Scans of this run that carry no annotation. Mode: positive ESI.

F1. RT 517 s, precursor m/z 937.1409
<peaks>
'937.148': 999
'311.297': 114
'880.666': 89
'933.687': 76
</peaks>

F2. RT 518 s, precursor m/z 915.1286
<peaks>
'915.137': 999
'912.961': 77
'845.630': 51
</peaks>

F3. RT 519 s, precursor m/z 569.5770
<peaks>
'304.304': 999
'278.289': 675
'276.273': 375
'305.310': 221
'279.292': 145
'277.277': 90
'306.314': 50
'567.566': 42
'264.272': 22
'280.299': 22
</peaks>

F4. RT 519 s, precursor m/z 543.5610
<peaks>
'278.289': 999
'276.273': 304
'279.292': 199
'277.277': 87
'541.542': 31
'543.557': 22
'280.289': 21
'264.271': 16
'266.288': 15
'304.300': 13
'250.261': 10
</peaks>

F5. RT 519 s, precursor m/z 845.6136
<peaks>
'845.616': 999
'673.467': 143
'842.652': 142
'843.655': 106
'785.592': 101
'733.489': 97
'279.092': 76
'561.338': 65
'621.368': 63
'786.591': 54
'674.463': 53
'734.499': 50
'730.531': 33
'449.217': 28
'297.102': 28
'604.457': 27
'562.340': 22
'509.240': 21
'280.093': 21
'207.104': 21
'787.603': 19
'841.579': 19
</peaks>

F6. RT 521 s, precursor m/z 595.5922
<peaks>
'304.304': 999
'305.309': 207
'332.333': 62
'334.357': 42
</peaks>

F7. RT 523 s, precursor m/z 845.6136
<peaks>
'845.610': 999
'279.089': 109
'842.644': 107
'673.464': 97
'785.589': 82
'733.482': 70
'561.338': 68
'843.649': 66
'786.591': 50
'674.473': 44
'297.097': 41
'734.493': 41
'621.363': 30
'449.219': 27
'562.342': 21
'207.102': 21
'217.087': 19
'730.523': 19
'251.095': 18
'735.498': 17
'261.077': 16
'235.098': 15
</peaks>

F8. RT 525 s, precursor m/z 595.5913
<peaks>
'304.303': 999
'305.306': 284
'332.327': 76
'306.306': 33
</peaks>

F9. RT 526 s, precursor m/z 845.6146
<peaks>
'845.616': 999
'279.093': 136
'785.594': 135
'673.471': 101
'842.649': 87
'561.344': 84
'297.100': 81
'786.598': 68
'733.492': 67
'674.473': 56
'843.651': 53
'734.497': 42
'235.099': 31
'621.365': 28
'730.526': 28
'261.074': 27
'562.351': 25
'280.091': 23
'449.214': 23
'731.523': 20
'675.471': 17
'787.583': 17
</peaks>

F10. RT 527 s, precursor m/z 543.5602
<peaks>
'278.289': 999
'276.273': 320
'279.293': 212
'277.276': 82
'541.546': 65
'543.566': 34
'250.260': 21
'280.297': 19
'304.303': 19
'541.372': 18
'266.287': 13
'264.270': 11
</peaks>

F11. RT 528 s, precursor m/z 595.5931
<peaks>
'304.305': 999
'305.309': 204
'332.337': 80
'306.316': 34
</peaks>

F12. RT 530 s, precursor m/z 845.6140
<peaks>
'785.608': 999
'673.482': 911
'279.098': 880
'786.610': 590
'733.501': 551
'674.483': 525
'561.353': 475
'297.105': 453
'261.083': 336
'280.094': 336
'842.672': 286
'562.355': 271
'843.682': 254
'449.219': 224
'730.543': 189
'317.176': 153
'787.619': 152
'621.368': 150
'734.517': 142
'841.585': 136
</peaks>

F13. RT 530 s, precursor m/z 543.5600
<peaks>
'278.294': 999
'276.278': 316
'279.297': 198
'277.282': 71
'541.557': 49
'541.380': 17
'540.554': 17
'304.310': 17
'266.292': 13
'264.275': 11
</peaks>

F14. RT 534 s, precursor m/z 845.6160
<peaks>
'279.097': 999
'297.107': 663
'785.610': 370
'261.085': 270
'233.092': 225
'673.486': 181
'786.617': 156
'561.357': 151
'674.484': 149
'280.100': 128
'842.089': 124
'733.511': 123
'205.098': 94
'251.104': 86
'787.606': 79
'562.359': 78
'417.310': 73
'734.512': 73
</peaks>

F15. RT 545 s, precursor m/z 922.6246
<peaks>
'922.638': 999
'311.303': 29
</peaks>

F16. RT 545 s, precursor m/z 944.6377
<peaks>
'944.649': 999
'833.610': 54
'941.667': 47
'834.614': 45
'941.992': 44
'311.307': 35
'940.661': 30
'835.612': 27
</peaks>

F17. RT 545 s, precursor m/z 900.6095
<peaks>
'833.604': 999
'898.293': 968
'896.614': 889
'898.635': 821
'897.638': 729
'283.272': 540
</peaks>

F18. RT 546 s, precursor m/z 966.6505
<peaks>
'311.304': 999
</peaks>

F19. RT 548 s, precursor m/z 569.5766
<peaks>
'304.303': 999
'278.288': 894
'276.275': 267
'305.307': 217
'279.290': 162
'306.318': 94
'277.278': 85
'567.563': 63
'292.303': 26
'567.296': 26
</peaks>

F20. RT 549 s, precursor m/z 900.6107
<peaks>
'900.610': 999
'897.947': 22
'833.598': 21
'897.614': 21
</peaks>

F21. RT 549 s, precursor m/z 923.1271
<peaks>
'923.127': 999
'921.605': 57
'879.090': 26
'311.298': 23
</peaks>

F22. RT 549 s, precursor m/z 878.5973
<peaks>
'878.599': 999
'311.296': 25
'283.267': 20
</peaks>

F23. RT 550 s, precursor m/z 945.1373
<peaks>
'945.140': 999
'941.974': 62
'941.680': 44
'835.612': 31
</peaks>

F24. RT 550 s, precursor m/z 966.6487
<peaks>
'966.651': 999
'878.595': 65
</peaks>

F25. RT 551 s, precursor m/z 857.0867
<peaks>
'857.088': 999
'854.649': 251
'743.526': 47
'742.523': 45
'630.402': 31
'283.262': 30
</peaks>

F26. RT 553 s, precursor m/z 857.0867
<peaks>
'857.084': 999
'854.652': 125
'283.264': 31
'742.529': 26
'853.596': 20
</peaks>

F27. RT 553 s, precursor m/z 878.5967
<peaks>
'878.595': 999
'311.297': 28
'283.262': 26
</peaks>

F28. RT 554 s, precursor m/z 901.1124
<peaks>
'900.607': 999
'901.109': 892
'900.104': 49
</peaks>

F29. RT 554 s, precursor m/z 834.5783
<peaks>
'834.569': 999
'311.290': 21
'283.264': 19
</peaks>

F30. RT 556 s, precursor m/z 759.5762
<peaks>
'759.586': 999
'647.456': 180
'535.331': 114
'648.460': 77
'536.336': 42
'423.206': 28
'649.456': 17
'517.324': 17
'405.196': 12
</peaks>

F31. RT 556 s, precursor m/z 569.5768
<peaks>
'304.306': 999
'278.291': 883
'305.307': 231
'276.275': 231
'279.295': 187
'306.315': 88
'567.561': 75
'277.279': 55
'569.576': 46
</peaks>

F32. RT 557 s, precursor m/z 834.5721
<peaks>
'834.581': 999
'311.307': 36
'283.270': 24
</peaks>

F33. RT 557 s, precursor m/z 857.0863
<peaks>
'857.095': 999
'854.656': 83
'813.573': 38
'853.577': 35
</peaks>

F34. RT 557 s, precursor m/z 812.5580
<peaks>
'812.566': 999
'809.563': 38
'810.577': 34
'311.300': 29
</peaks>

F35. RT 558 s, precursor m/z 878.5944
<peaks>
'878.602': 999
'877.594': 108
'878.083': 51
</peaks>

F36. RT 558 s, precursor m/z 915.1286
<peaks>
'915.138': 999
'311.304': 70
'912.961': 61
'911.614': 49
</peaks>

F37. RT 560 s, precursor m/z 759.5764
<peaks>
'759.586': 999
'647.459': 174
'535.332': 109
'648.463': 78
'536.338': 34
'423.202': 34
'517.323': 21
'649.459': 19
'405.194': 17
'195.010': 12
</peaks>

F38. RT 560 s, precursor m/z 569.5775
<peaks>
'304.307': 999
'278.291': 653
'276.275': 284
'305.312': 249
'279.295': 125
'277.279': 75
'306.320': 74
'569.575': 66
'567.569': 60
'292.306': 19
</peaks>

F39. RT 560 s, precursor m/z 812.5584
<peaks>
'812.565': 999
'809.562': 84
'808.550': 50
</peaks>

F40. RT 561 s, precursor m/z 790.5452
<peaks>
'790.554': 999
'788.851': 30
</peaks>

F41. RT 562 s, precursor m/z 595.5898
<peaks>
'304.306': 999
'305.307': 138
'332.337': 68
'306.312': 51
</peaks>

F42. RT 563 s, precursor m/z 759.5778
<peaks>
'759.578': 999
'647.453': 166
'535.329': 137
'648.459': 64
'536.330': 37
'423.203': 35
'517.329': 32
'649.454': 22
'424.208': 18
'537.320': 17
</peaks>

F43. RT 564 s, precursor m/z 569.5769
<peaks>
'304.305': 999
'278.289': 656
'276.273': 192
'305.305': 166
'279.294': 131
'306.318': 92
'277.279': 63
'569.572': 54
'567.556': 28
'307.324': 24
'567.305': 20
</peaks>

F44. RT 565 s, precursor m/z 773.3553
<peaks>
'773.357': 999
'473.076': 304
'417.012': 280
'769.532': 238
'360.948': 179
'345.168': 134
'770.041': 81
'474.086': 73
'418.017': 66
'769.033': 66
'770.521': 52
'343.986': 50
'289.103': 49
'549.108': 39
'529.145': 39
</peaks>

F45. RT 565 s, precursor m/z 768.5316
<peaks>
'768.534': 999
'765.172': 89
'764.832': 63
'765.516': 50
'474.425': 42
</peaks>

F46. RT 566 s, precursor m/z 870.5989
<peaks>
'870.603': 999
'868.277': 71
</peaks>

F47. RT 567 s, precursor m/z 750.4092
<peaks>
'709.383': 999
'711.382': 539
'710.386': 530
'712.385': 121
'693.349': 95
'747.521': 64
'694.358': 52
'695.352': 51
'747.024': 47
'746.518': 35
'653.317': 27
'748.527': 20
'713.387': 17
'748.017': 15
'696.355': 13
'750.410': 11
'631.420': 10
'387.218': 10
</peaks>

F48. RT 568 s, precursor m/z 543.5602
<peaks>
'278.288': 999
'276.272': 208
'279.291': 167
'541.547': 42
'277.276': 38
'541.368': 31
'543.558': 31
'280.291': 18
'540.543': 15
</peaks>

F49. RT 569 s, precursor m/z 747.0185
<peaks>
'709.382': 999
'747.021': 566
'710.391': 311
'693.351': 142
'711.375': 92
'745.479': 88
'745.141': 69
'694.351': 48
</peaks>

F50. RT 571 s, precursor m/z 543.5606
<peaks>
'278.288': 999
'276.272': 250
'279.293': 248
'277.277': 62
'541.546': 56
'543.566': 33
'266.295': 31
'541.361': 31
'540.283': 21
'264.267': 18
'540.531': 15
</peaks>

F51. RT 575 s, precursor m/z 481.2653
<peaks>
'481.263': 999
'478.257': 106
'479.251': 49
'478.760': 37
'479.753': 19
'450.248': 14
'450.751': 6
</peaks>

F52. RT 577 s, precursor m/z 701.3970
<peaks>
'701.393': 999
'699.371': 54
'563.503': 37
'669.859': 22
'226.955': 20
'699.881': 19
</peaks>

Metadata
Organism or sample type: Pseudomonas fluorescens
MS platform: micrOTOF-Q II
Sample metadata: method: micrOTOF-Q II; material: bacterial culture extract
Study: 370 UK Pseudomonas
Tags: Pseudomonas, specialized metabolites, natural products
Accession: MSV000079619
